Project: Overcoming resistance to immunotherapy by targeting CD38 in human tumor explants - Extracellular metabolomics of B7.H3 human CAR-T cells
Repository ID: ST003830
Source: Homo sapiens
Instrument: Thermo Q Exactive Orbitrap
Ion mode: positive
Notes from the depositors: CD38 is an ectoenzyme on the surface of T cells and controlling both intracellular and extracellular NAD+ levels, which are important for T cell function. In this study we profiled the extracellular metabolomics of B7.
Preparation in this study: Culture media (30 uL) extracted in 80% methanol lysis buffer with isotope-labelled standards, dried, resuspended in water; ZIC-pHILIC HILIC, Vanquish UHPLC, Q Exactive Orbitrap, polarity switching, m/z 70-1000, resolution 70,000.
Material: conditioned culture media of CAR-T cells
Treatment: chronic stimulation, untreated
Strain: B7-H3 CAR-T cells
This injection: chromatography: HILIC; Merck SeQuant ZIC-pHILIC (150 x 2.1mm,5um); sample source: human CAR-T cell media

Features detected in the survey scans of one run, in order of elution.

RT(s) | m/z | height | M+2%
252 | 410.138 | 5.1e5 | -
252 | 167.093 | 5.1e5 | -
252 | 164.093 | 5.1e5 | -
252 | 139.098 | 4.9e5 | -
252 | 191.093 | 4.6e5 | -
252 | 243.043 | 4.0e5 | -
252 | 141.077 | 3.9e5 | -
252 | 178.098 | 3.9e5 | -
252 | 148.087 | 3.8e5 | -
252 | 176.092 | 3.8e5 | -
252 | 168.113 | 3.6e5 | -
252 | 145.097 | 3.6e5 | -
252 | 184.108 | 3.6e5 | -
252 | 164.082 | 3.5e5 | -
252 | 165.114 | 3.4e5 | -
252 | 85.076 | 3.4e5 | -
252 | 138.103 | 3.2e5 | -
252 | 211.119 | 3.1e5 | -
252 | 87.055 | 3.0e5 | -
252 | 246.134 | 3.0e5 | -
252 | 142.098 | 2.9e5 | -
252 | 217.119 | 2.9e5 | -
252 | 111.092 | 2.8e5 | -
252 | 192.087 | 2.5e5 | -
252 | 130.098 | 2.5e5 | -
252 | 229.119 | 2.5e5 | -
252 | 183.088 | 2.5e5 | -
252 | 245.114 | 2.4e5 | -
252 | 241.119 | 2.3e5 | -
253 | 260.076 | 4.0e5 | -
253 | 172.097 | 3.5e5 | -
253 | 307.026 | 3.0e5 | -
254 | 288.123 | 3.1e5 | -
255 | 224.092 | 2.8e5 | -
256 | 180.066 | 2.6e6 | -
256 | 481.212 | 1.9e6 | -
256 | 227.103 | 8.6e5 | -
256 | 224.013 | 8.5e5 | -
256 | 234.077 | 7.9e5 | -
256 | 302.071 | 7.8e5 | -
256 | 137.082 | 7.6e5 | -
256 | 203.052 | 6.0e5 | -
256 | 313.176 | 2.8e5 | -
256 | 321.082 | 2.5e5 | -
256 | 173.045 | 2.5e5 | -
256 | 264.144 | 2.4e5 | -
256 | 610.217 | 2.3e5 | -
257 | 134.027 | 2.4e6 | -
257 | 440.149 | 9.1e5 | -
257 | 158.118 | 8.5e5 | -
257 | 207.124 | 6.9e5 | -
257 | 271.113 | 6.4e5 | -
257 | 134.118 | 6.4e5 | -
257 | 114.055 | 6.0e5 | -
257 | 179.093 | 5.6e5 | -
257 | 194.085 | 5.2e5 | -
257 | 149.082 | 4.8e5 | -
257 | 160.097 | 4.4e5 | -
257 | 168.077 | 3.2e5 | -
257 | 253.131 | 3.2e5 | -
257 | 139.087 | 2.9e5 | -
257 | 290.269 | 2.6e5 | -
257 | 408.167 | 2.5e5 | -
259 | 125.082 | 1.4e6 | -
259 | 397.081 | 1.2e6 | -
259 | 122.071 | 1.2e6 | -
259 | 136.087 | 6.1e5 | -
259 | 154.098 | 4.8e5 | -
259 | 165.077 | 4.5e5 | -
259 | 392.288 | 4.0e5 | -
259 | 159.092 | 3.7e5 | -
259 | 206.103 | 3.6e5 | -
259 | 218.103 | 3.3e5 | -
259 | 232.119 | 3.0e5 | -
259 | 400.244 | 2.8e5 | -
260 | 482.215 | 4.8e5 | -
260 | 155.082 | 4.4e5 | -
260 | 220.107 | 3.8e5 | -
260 | 352.936 | 2.5e5 | -
261 | 222.087 | 1.3e6 | -
261 | 353.134 | 1.1e6 | -
261 | 130.050 | 8.3e5 | -
261 | 204.087 | 6.8e5 | -
261 | 153.066 | 5.6e5 | -
261 | 377.104 | 4.6e5 | -
261 | 393.069 | 4.2e5 | -
261 | 174.076 | 4.0e5 | -
261 | 303.071 | 3.2e5 | -
261 | 244.118 | 3.2e5 | -
261 | 220.127 | 3.0e5 | -
261 | 174.113 | 2.7e5 | -
261 | 367.139 | 2.7e5 | -
261 | 353.081 | 2.5e5 | -
261 | 189.069 | 2.4e5 | -
262 | 176.038 | 1.3e6 | -
262 | 324.092 | 9.6e5 | -
262 | 136.062 | 9.0e5 | -
262 | 100.076 | 6.2e5 | -
262 | 88.022 | 4.4e5 | -
262 | 243.050 | 3.4e5 | -
262 | 353.152 | 3.2e5 | -
262 | 523.222 | 2.7e5 | -
262 | 127.039 | 2.7e5 | -
262 | 290.087 | 2.5e5 | -
262 | 456.181 | 2.3e5 | -
262 | 413.054 | 2.3e5 | -
263 | 305.124 | 1.5e6 | -
263 | 114.037 | 1.4e6 | -
263 | 312.105 | 5.4e5 | -
263 | 220.107 | 4.6e5 | -
264 | 184.097 | 8.5e5 | -
264 | 246.114 | 6.6e5 | -
264 | 271.092 | 4.0e5 | -
264 | 323.095 | 3.3e5 | -
266 | 202.108 | 2.1e6 | -
266 | 353.139 | 1.3e6 | -
266 | 152.057 | 1.0e6 | -
266 | 353.087 | 5.1e5 | -
266 | 113.043 | 5.1e5 | -
266 | 221.092 | 3.5e5 | -
266 | 187.072 | 3.1e5 | -
266 | 258.074 | 2.3e5 | -
267 | 597.205 | 1.9e6 | -
267 | 727.208 | 1.7e6 | -
267 | 353.099 | 1.2e6 | -
267 | 467.196 | 1.0e6 | -
267 | 353.146 | 5.8e5 | -
267 | 267.077 | 5.1e5 | -
267 | 332.112 | 3.6e5 | -
267 | 252.090 | 3.4e5 | -
267 | 359.174 | 3.3e5 | -
267 | 267.109 | 3.3e5 | -
267 | 139.042 | 3.2e5 | -
267 | 661.236 | 3.2e5 | -
267 | 619.186 | 2.8e5 | -
267 | 264.124 | 2.4e5 | -
268 | 370.154 | 1.2e6 | -
268 | 550.198 | 8.5e5 | -
268 | 156.077 | 8.3e5 | -
268 | 261.108 | 5.7e5 | -
268 | 329.093 | 4.5e5 | -
268 | 123.040 | 3.7e5 | -
268 | 353.295 | 3.5e5 | -
268 | 144.085 | 3.3e5 | -
268 | 242.284 | 3.3e5 | -
268 | 217.082 | 2.6e5 | -
268 | 186.087 | 2.4e5 | -
269 | 403.183 | 1.4e6 | -
269 | 146.118 | 1.3e6 | -
269 | 210.134 | 8.1e5 | -
269 | 198.097 | 7.8e5 | -
269 | 166.050 | 5.0e5 | -
269 | 275.139 | 4.2e5 | -
269 | 371.168 | 3.1e5 | -
269 | 184.061 | 3.1e5 | -
269 | 148.039 | 2.6e5 | -
269 | 144.138 | 2.4e5 | -
270 | 333.177 | 1.1e6 | -
270 | 198.077 | 4.7e5 | -
271 | 157.097 | 2.0e6 | -
271 | 114.098 | 1.6e6 | -
271 | 96.055 | 4.2e5 | -
271 | 155.093 | 4.1e5 | -
271 | 96.044 | 2.8e5 | -
272 | 422.186 | 2.5e6 | -
272 | 114.061 | 1.8e6 | -
272 | 114.080 | 8.0e5 | -
272 | 469.195 | 6.1e5 | -
274 | 114.033 | 1.9e6 | -
274 | 350.121 | 5.1e5 | -
275 | 114.081 | 1.1e6 | -
275 | 100.112 | 2.7e5 | -
276 | 86.071 | 2.4e6 | -
276 | 146.081 | 5.0e5 | -
276 | 441.198 | 4.3e5 | -
276 | 488.158 | 3.9e5 | -
276 | 220.069 | 2.5e5 | -
276 | 360.150 | 2.4e5 | -
276 | 198.162 | 2.3e5 | -
277 | 228.122 | 1.4e6 | -
277 | 326.146 | 4.8e5 | -
277 | 118.082 | 3.3e5 | -
278 | 128.034 | 4.4e5 | -
278 | 398.084 | 3.6e5 | -
278 | 168.150 | 3.2e5 | -
278 | 152.022 | 3.1e5 | -
279 | 114.035 | 1.9e6 | -
279 | 279.131 | 3.6e5 | -
281 | 278.087 | 1.5e6 | -
281 | 73.076 | 9.1e5 | -
281 | 312.150 | 5.4e5 | -
281 | 402.114 | 4.2e5 | -
282 | 339.141 | 2.3e6 | -
282 | 215.139 | 9.5e5 | -
282 | 198.078 | 9.2e5 | -
283 | 112.051 | 9.8e5 | -
283 | 114.057 | 8.4e5 | -
283 | 359.158 | 6.1e5 | -
283 | 126.055 | 2.6e5 | -
284 | 212.103 | 5.6e5 | -
